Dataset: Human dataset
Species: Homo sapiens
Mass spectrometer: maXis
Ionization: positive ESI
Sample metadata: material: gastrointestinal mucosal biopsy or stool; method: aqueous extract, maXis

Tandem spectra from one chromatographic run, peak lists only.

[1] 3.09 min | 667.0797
129.102:76 173.127:26 184.101:23 187.144:50 201.124:27 247.141:22 258.090:30 361.178:24 444.203:31 622.026:100

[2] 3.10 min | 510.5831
110.071:56 136.075:100 157.132:29 175.119:34 209.103:27 266.125:35 304.156:31 337.195:43 417.246:29 488.282:36

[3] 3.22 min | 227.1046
100.992:35 126.044:22 139.049:47 145.017:67 161.065:36 163.029:48 189.045:100 205.091:37 207.053:34 227.104:34

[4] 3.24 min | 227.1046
126.043:27 139.049:33 145.019:100 161.065:54 163.027:38 189.045:52 205.037:20 205.087:29 207.057:38 227.102:23

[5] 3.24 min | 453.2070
110.068:19 120.082:30 147.107:25 169.102:21 244.130:21 245.131:19 258.141:20 369.200:20 409.176:21 453.213:100

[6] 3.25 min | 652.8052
110.073:45 129.103:100 147.114:47 213.086:37 214.085:41 226.119:56 244.128:40 258.144:39 276.155:39 652.808:58

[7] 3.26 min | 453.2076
110.071:14 129.106:27 136.072:20 169.093:12 171.117:14 175.124:15 227.121:13 233.071:13 276.172:14 453.207:100

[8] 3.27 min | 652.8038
110.071:28 129.101:100 147.110:22 152.057:20 244.128:25 258.144:24 344.130:32 415.177:24 544.219:38 652.802:22

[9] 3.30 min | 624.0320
393.969:5 415.971:2 455.986:3 475.993:4 477.990:6 540.006:13 541.009:3 558.016:5 622.029:100 624.033:3

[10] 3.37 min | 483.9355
110.072:92 129.103:37 156.077:57 171.149:100 209.102:38 228.133:48 229.131:34 251.123:31 266.161:54 319.141:31

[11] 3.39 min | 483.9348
110.071:67 129.102:39 156.074:43 171.114:31 171.148:100 186.086:30 209.099:30 228.136:36 266.158:29 481.263:32

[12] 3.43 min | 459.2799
120.082:22 126.051:16 129.102:18 133.086:100 134.093:16 137.076:13 153.068:16 177.111:45 229.115:14 457.241:13

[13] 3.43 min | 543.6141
129.102:83 173.055:38 201.121:40 213.088:81 226.157:100 246.182:33 284.124:98 355.193:40 471.326:53 497.228:42

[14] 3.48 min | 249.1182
139.051:52 145.017:98 161.065:82 163.028:81 189.045:100 205.092:84 207.055:65 227.106:58 233.070:98 234.069:42

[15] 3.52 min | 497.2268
110.073:41 129.099:35 130.085:23 143.117:21 156.009:22 187.072:24 215.138:19 227.104:19 230.126:23 497.231:100

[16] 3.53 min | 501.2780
118.084:35 120.079:42 129.101:100 136.072:32 159.080:31 183.144:30 240.130:31 287.143:30 299.207:38 457.274:31

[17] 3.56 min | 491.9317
110.070:48 129.101:100 135.029:24 147.109:25 173.094:22 186.132:29 203.067:24 209.104:32 213.085:24 244.168:64

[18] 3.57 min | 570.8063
108.043:18 129.101:20 132.012:5 156.011:100 157.014:15 158.006:6 213.086:7 285.020:84 286.023:14 287.017:36

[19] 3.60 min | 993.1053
129.102:100 213.086:12 226.120:40 240.134:12 244.129:32 258.107:10 313.188:11 344.125:9 355.163:15 415.163:9

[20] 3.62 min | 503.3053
129.103:36 131.073:19 133.086:100 177.113:39 195.148:12 208.107:13 221.140:13 231.111:15 239.152:12 266.157:15

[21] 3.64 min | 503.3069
129.102:13 133.086:100 155.081:13 157.067:12 159.096:14 170.098:12 175.099:23 177.114:54 221.141:13 320.115:14

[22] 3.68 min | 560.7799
102.055:33 110.072:26 129.102:100 136.061:26 144.105:26 161.138:35 185.090:35 201.125:32 219.080:25 230.148:34

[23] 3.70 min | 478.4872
120.083:16 129.102:100 147.114:24 166.064:18 171.119:16 213.088:33 215.142:19 226.122:29 234.143:19 244.133:35

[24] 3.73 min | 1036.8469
227.066:22 244.080:15 244.100:13 245.078:28 288.118:26 316.112:89 317.114:20 387.149:100 388.153:14 486.210:18

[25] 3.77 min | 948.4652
227.067:43 245.077:28 258.106:12 288.120:23 301.150:18 316.114:100 317.117:19 387.150:73 486.220:13 948.473:12

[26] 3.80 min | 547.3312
120.080:20 129.102:58 133.086:100 134.091:24 141.065:25 147.080:17 177.112:59 226.117:21 235.104:18 433.219:17

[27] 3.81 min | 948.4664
171.114:12 217.082:16 227.066:47 228.066:16 245.076:22 288.118:24 301.151:27 316.113:100 317.115:17 387.150:71

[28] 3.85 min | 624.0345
393.970:5 413.976:2 415.972:2 455.987:3 475.993:3 477.989:6 540.006:13 558.015:6 622.031:100 624.034:3

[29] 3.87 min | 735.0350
110.073:48 129.102:99 132.077:43 157.066:57 167.081:41 428.148:41 445.165:59 447.232:100 578.268:53 578.277:45

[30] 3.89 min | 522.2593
110.070:100 120.080:54 129.102:61 136.075:50 199.105:67 201.123:36 237.126:65 285.134:49 376.180:36 400.164:48

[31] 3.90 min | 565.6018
120.082:28 129.102:100 201.086:26 209.093:33 213.088:26 215.138:22 226.120:41 240.135:23 244.131:21 415.165:22

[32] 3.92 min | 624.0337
393.969:4 413.975:3 415.971:2 455.986:4 475.992:4 477.987:7 540.006:14 558.015:5 622.029:100 624.031:3

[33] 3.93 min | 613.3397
110.074:2 115.088:2 129.101:3 155.085:2 159.076:1 183.112:2 199.108:2 213.091:1 294.185:1 613.340:100

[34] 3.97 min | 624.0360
331.955:2 393.970:3 413.975:3 455.986:4 475.995:3 477.988:5 540.006:15 558.017:5 622.029:100 624.034:3

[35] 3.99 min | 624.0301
393.970:4 413.975:2 415.973:3 455.986:3 475.994:3 477.989:5 540.006:15 558.017:6 622.029:100 624.030:3

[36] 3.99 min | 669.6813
136.063:28 147.108:25 187.073:27 207.113:27 219.108:22 244.127:25 516.260:21 538.253:21 603.242:21 622.025:100

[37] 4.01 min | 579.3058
110.072:34 120.080:36 129.102:35 136.075:55 173.127:27 187.107:25 226.154:100 325.223:45 472.276:42 473.280:28

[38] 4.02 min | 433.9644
110.070:100 119.049:22 120.082:56 136.076:82 137.076:27 147.112:27 166.061:21 167.088:19 235.119:20 257.133:19

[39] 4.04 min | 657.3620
120.082:3 129.101:5 136.078:5 152.057:3 157.058:3 181.095:3 200.102:3 212.063:3 229.122:3 657.364:100

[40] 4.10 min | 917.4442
120.078:44 237.124:78 265.120:100 663.340:32 663.817:41 711.858:73 712.370:82 712.840:34 785.402:36 917.438:66

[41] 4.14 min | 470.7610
120.081:100 129.100:30 147.115:16 171.114:25 181.094:22 207.114:23 230.149:16 233.164:41 248.160:28 446.262:26

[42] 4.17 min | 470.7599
120.080:100 147.112:16 171.111:21 199.107:16 207.114:23 230.148:17 233.165:37 248.158:26 359.190:15 446.262:41

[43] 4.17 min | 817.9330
102.055:33 211.142:40 282.180:29 342.129:91 360.141:32 413.165:100 431.171:39 444.242:34 612.332:71 613.331:29

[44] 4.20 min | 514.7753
129.099:100 136.073:33 173.052:38 173.126:29 187.103:77 215.100:49 226.151:76 229.148:30 343.229:62 344.235:35

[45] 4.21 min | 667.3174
110.068:22 112.050:11 129.100:25 156.078:12 226.153:13 244.084:12 267.113:12 364.162:17 622.017:100 623.021:24

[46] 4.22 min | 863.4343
173.126:100 183.144:29 201.119:61 211.143:18 243.105:20 272.156:44 342.212:14 373.202:23 413.209:14 472.160:18

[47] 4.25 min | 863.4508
110.072:25 129.102:28 173.092:23 173.127:100 183.148:36 201.124:72 211.143:21 272.159:47 373.211:22 472.168:44

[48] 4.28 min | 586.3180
129.100:100 173.128:43 186.125:43 187.108:33 198.086:39 201.091:39 216.094:37 226.153:59 229.156:37 472.272:39

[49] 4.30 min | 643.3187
102.060:44 110.071:54 129.103:51 136.076:37 141.098:40 159.105:34 245.076:38 263.140:100 358.115:36 602.024:36

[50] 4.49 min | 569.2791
110.072:54 120.083:27 129.103:15 136.078:43 166.065:16 192.106:17 235.122:26 237.126:100 238.128:20 265.125:20

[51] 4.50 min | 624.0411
393.977:3 413.982:3 415.976:3 455.992:3 475.999:4 477.996:6 540.013:14 558.023:4 622.038:100 624.040:2

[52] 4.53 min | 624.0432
393.977:3 455.992:3 476.001:4 477.995:6 540.014:13 558.023:5 622.038:100 624.041:3

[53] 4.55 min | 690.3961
104.054:34 129.104:45 141.103:33 155.079:36 169.096:43 185.091:30 199.104:38 229.118:100 268.166:54 397.211:40

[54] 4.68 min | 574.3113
110.071:92 129.102:100 159.092:98 166.061:52 186.124:53 209.141:37 220.109:48 237.133:100 350.217:43 356.139:40

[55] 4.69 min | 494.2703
110.075:24 129.103:14 133.081:13 155.989:13 159.092:13 166.090:19 226.159:16 241.119:13 491.270:18 494.269:100

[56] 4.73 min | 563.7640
110.071:34 120.080:22 129.101:21 136.076:37 235.119:43 237.123:100 238.126:26 257.144:19 265.121:23 400.163:36

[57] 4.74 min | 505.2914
122.064:32 124.082:28 129.099:40 130.050:25 133.085:54 136.079:24 144.074:26 166.091:26 177.113:100 221.139:25

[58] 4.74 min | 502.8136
102.068:31 129.102:33 133.087:100 134.089:26 144.078:40 152.056:35 166.088:34 177.115:44 221.140:29 343.092:20

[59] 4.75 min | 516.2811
120.080:6 133.088:12 144.077:6 166.091:6 178.119:5 185.093:5 339.232:5 513.269:8 513.775:7 516.281:100

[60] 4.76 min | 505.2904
120.082:28 129.104:23 130.057:23 131.077:20 133.086:100 144.078:23 177.113:25 183.111:24 226.154:31 375.209:16

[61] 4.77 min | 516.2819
110.074:7 129.101:8 152.143:7 155.085:9 177.107:15 188.101:11 225.100:9 382.195:7 513.271:8 516.279:100

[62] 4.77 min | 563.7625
110.072:34 115.083:40 129.102:26 136.077:46 201.121:49 235.118:36 237.122:100 238.123:27 258.125:26 265.117:28

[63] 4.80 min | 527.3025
102.070:16 117.090:14 129.102:14 133.086:100 144.077:30 155.101:19 166.092:26 177.112:79 221.140:21 463.244:14

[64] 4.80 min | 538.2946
110.070:4 133.086:7 144.077:4 166.089:6 177.111:12 201.127:4 437.220:4 535.289:5 535.791:11 538.295:100

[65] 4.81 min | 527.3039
102.067:25 110.072:28 133.087:100 134.090:27 141.108:23 144.077:77 168.107:22 177.112:61 215.102:24 221.140:39

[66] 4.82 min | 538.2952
120.082:5 129.104:6 133.085:13 166.093:5 177.112:13 446.260:5 479.251:5 535.289:7 535.788:13 538.296:100

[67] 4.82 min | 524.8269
102.071:20 110.071:24 124.084:20 129.102:23 133.085:100 144.077:30 155.099:20 177.111:56 187.111:19 419.238:22

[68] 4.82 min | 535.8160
129.100:45 130.064:48 133.086:91 156.078:42 166.092:65 177.114:100 188.107:42 207.115:35 213.083:32 479.254:31

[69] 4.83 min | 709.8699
120.079:40 129.101:100 136.077:41 159.076:59 166.058:40 183.116:36 187.068:43 201.089:39 213.085:58 237.132:79

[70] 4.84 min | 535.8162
110.073:51 129.100:81 133.088:94 134.093:52 144.076:61 147.111:75 166.055:59 166.087:53 177.111:100 201.122:68

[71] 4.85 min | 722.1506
129.104:100 173.130:33 183.115:44 188.112:31 191.120:33 195.111:32 213.090:37 251.113:31 400.204:39 513.811:31

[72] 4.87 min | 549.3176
102.066:12 129.102:14 133.086:100 134.089:10 144.076:19 146.092:12 155.097:14 166.090:19 177.112:53 226.153:14

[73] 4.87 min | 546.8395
102.068:28 133.086:100 144.078:70 146.095:21 155.099:19 166.091:25 177.112:77 221.138:24 226.156:16 331.174:15

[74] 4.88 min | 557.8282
120.084:28 129.103:22 133.086:77 144.079:67 155.118:19 166.088:32 177.112:100 197.124:19 201.125:29 221.138:21

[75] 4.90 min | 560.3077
120.080:13 129.103:14 133.089:11 144.081:10 166.087:14 177.111:10 199.184:9 201.120:11 557.299:11 560.310:100

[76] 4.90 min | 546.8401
110.070:26 120.082:41 129.103:32 133.087:100 144.079:45 155.080:24 155.100:24 166.092:19 177.111:42 199.095:26

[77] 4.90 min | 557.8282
102.067:25 120.079:25 124.080:44 129.102:30 133.086:100 144.076:23 155.100:23 177.112:62 209.103:28 223.156:20

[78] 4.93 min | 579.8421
102.068:23 129.103:18 133.086:94 144.077:70 166.090:52 177.113:100 187.109:16 188.105:40 221.138:33 277.096:18

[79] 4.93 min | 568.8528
102.068:33 129.101:12 133.085:100 134.091:14 144.078:35 155.098:12 166.092:26 177.113:81 221.139:18 375.203:12

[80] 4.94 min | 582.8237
129.103:6 133.086:12 144.077:9 166.090:7 177.114:8 210.122:4 213.088:4 221.143:4 579.807:6 582.823:100

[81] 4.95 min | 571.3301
102.067:21 133.085:100 136.078:13 144.077:50 166.090:13 175.094:19 177.112:82 185.087:15 213.087:14 221.140:15

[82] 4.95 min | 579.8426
102.067:29 129.101:20 133.085:100 144.077:28 166.089:21 177.112:71 196.085:15 199.126:16 221.140:22 240.117:16

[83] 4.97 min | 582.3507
102.068:51 124.081:40 129.104:12 131.072:11 133.086:100 146.092:15 155.099:32 175.095:11 177.113:50 221.138:16

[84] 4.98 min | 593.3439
102.068:17 124.082:10 131.070:9 133.086:100 144.076:38 155.097:10 166.089:23 177.112:65 188.104:14 221.138:19

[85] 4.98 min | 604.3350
133.086:8 144.078:12 166.091:5 177.112:10 178.116:3 221.137:3 601.329:4 601.824:6 602.330:4 604.336:100

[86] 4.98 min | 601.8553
102.068:16 129.101:19 133.086:100 144.077:98 159.090:23 166.090:62 177.112:91 188.103:43 218.100:16 221.139:40

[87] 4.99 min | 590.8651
102.068:18 124.081:12 133.086:100 144.078:44 146.094:13 155.098:18 166.091:20 177.113:96 221.138:19 283.178:13

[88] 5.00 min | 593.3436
102.067:17 129.103:17 131.069:18 133.086:97 144.078:47 155.099:25 166.089:50 177.112:100 221.137:33 479.241:14

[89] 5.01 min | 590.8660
102.069:11 124.081:13 129.099:23 133.086:100 144.079:18 166.091:26 177.111:73 199.129:10 201.126:12 221.139:26

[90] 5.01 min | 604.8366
102.068:29 124.080:17 133.086:100 144.075:10 146.094:18 155.100:16 175.098:9 177.114:51 221.140:11 604.837:84

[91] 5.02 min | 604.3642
102.067:35 124.081:37 133.086:100 134.088:12 146.093:17 155.100:25 168.104:10 175.097:11 177.113:50 178.112:9

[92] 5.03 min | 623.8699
133.086:4 144.077:3 177.112:4 393.970:3 413.978:2 475.994:4 477.989:5 540.006:14 558.018:5 622.029:100

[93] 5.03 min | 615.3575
102.068:15 124.081:15 133.086:100 134.091:9 144.077:39 146.094:12 166.090:29 177.112:92 188.103:16 221.139:20

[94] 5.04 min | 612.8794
102.067:23 124.080:17 133.086:100 144.078:41 146.096:11 155.098:12 166.089:36 177.112:83 178.113:14 221.138:18

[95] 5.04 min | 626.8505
133.086:14 144.078:15 166.091:10 177.112:9 188.102:8 623.343:4 623.840:5 624.036:11 624.345:4 626.851:100

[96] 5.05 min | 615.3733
102.069:20 133.089:100 144.081:65 146.099:11 155.101:16 166.093:37 177.117:66 188.109:14 221.145:22 523.278:12

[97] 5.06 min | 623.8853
133.089:3 144.081:2 393.978:3 415.982:2 456.000:3 476.003:4 478.000:6 540.018:12 558.030:5 622.045:100

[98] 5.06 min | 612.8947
102.069:17 124.083:12 133.089:100 134.091:17 144.082:48 146.100:11 155.103:11 166.095:16 177.117:68 221.144:12

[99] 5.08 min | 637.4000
102.071:18 124.087:15 133.092:100 144.084:49 155.106:19 166.098:40 175.104:13 177.121:63 188.113:13 221.148:27

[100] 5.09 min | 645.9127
124.088:14 133.093:94 144.084:72 155.108:13 166.098:49 177.121:100 178.122:22 188.114:39 221.149:34 265.179:14

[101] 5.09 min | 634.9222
102.071:23 124.087:25 133.093:100 144.084:34 155.107:19 166.097:22 177.121:66 188.113:16 199.135:9 221.150:16

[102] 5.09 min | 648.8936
110.076:6 133.093:13 144.084:15 166.098:8 177.120:9 188.112:6 199.113:4 221.154:6 645.884:4 648.894:100

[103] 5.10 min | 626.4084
102.073:36 124.087:25 133.092:100 134.097:13 146.101:14 155.106:22 177.121:51 541.033:12 623.060:95 624.057:41

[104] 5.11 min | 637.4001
102.071:17 124.086:21 129.106:23 133.092:100 134.094:15 144.084:48 166.099:26 177.121:79 178.124:15 221.150:24

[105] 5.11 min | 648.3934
102.072:14 124.087:8 133.093:35 144.083:9 146.100:5 155.106:9 166.098:7 177.121:29 645.387:7 648.392:100

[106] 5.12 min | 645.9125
102.072:34 124.087:26 129.109:11 133.092:100 144.085:33 146.101:23 155.107:27 166.098:29 177.120:65 221.148:19

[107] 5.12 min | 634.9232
102.074:43 129.109:26 133.092:100 134.095:18 144.084:61 146.101:19 155.107:42 166.096:33 177.122:96 221.150:21

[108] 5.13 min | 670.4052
133.093:12 144.083:11 166.098:8 177.119:7 188.112:4 210.124:3 667.395:6 667.892:4 668.404:3 670.405:100

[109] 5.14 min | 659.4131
102.072:20 124.086:10 133.092:100 144.084:41 155.105:11 166.097:24 175.104:8 177.120:64 188.110:13 221.149:20

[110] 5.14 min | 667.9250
133.092:100 144.084:91 166.098:60 177.120:81 188.110:28 210.125:20 221.147:30 331.191:12 622.051:11 657.393:12

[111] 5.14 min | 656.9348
102.072:19 124.088:24 133.092:100 144.083:35 146.101:13 155.107:15 166.098:31 177.119:74 188.112:12 221.148:23

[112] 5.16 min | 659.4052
124.084:26 129.104:15 133.091:85 144.082:72 155.104:27 166.096:40 177.118:100 188.111:19 221.146:20 265.177:17

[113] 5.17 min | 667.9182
102.071:36 124.084:19 133.091:100 144.083:21 146.100:24 155.105:24 166.097:21 177.118:81 221.146:18 622.058:11

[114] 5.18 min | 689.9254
102.069:12 133.089:100 144.080:55 166.095:54 177.116:79 188.108:24 210.122:16 221.145:28 232.135:14 331.178:11

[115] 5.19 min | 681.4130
102.070:16 124.083:15 133.089:100 144.081:56 155.103:11 166.094:31 177.116:81 188.109:12 210.119:10 221.146:29

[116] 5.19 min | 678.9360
102.069:18 124.083:17 131.075:9 133.089:100 144.080:38 155.101:20 166.094:28 177.116:75 188.107:10 221.141:22

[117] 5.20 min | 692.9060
102.069:13 124.084:10 133.089:57 144.080:15 146.096:7 166.094:9 177.116:34 188.106:7 221.142:7 692.905:100

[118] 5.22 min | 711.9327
133.088:100 144.078:74 166.092:59 177.115:69 178.119:18 188.107:36 210.120:20 221.143:29 232.134:15 331.174:11
